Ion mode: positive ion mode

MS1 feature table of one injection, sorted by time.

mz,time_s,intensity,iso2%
445.315,723,3.2e1,-
101.068,723,1.2e1,-
114.967,723,1.2e1,-
617.473,723,7.1e0,-
401.293,723,5.2e1,-
440.358,723,4.5e1,-
241.888,724,2.0e1,-
137.960,724,1.2e1,-
113.013,725,2.0e1,-
468.394,725,2.7e1,-
528.416,725,2.4e1,-
140.999,725,2.4e1,-
497.353,725,2.3e1,-
154.998,725,1.9e1,-
101.072,725,1.5e1,-
467.353,725,1.4e1,-
277.178,725,1.2e1,-
223.986,725,1.1e1,-
397.346,725,8.6e0,-
357.263,726,4.9e1,-
441.359,726,1.1e1,-
137.963,726,1.0e1,-
352.306,726,1.6e1,-
459.325,726,1.1e1,-
124.964,726,8.1e0,-
416.298,727,7.1e0,-
115.966,727,3.2e1,-
126.974,727,7.9e0,-
143.961,728,4.1e1,-
528.406,728,2.2e1,-
110.521,728,6.1e0,-
424.363,728,4.1e1,-
111.519,728,3.7e1,-
402.292,728,1.3e1,-
445.323,729,3.5e1,-
489.349,729,2.0e1,-
371.279,729,1.8e1,-
313.903,729,1.2e1,-
213.891,729,8.7e0,-
484.383,729,3.8e1,-
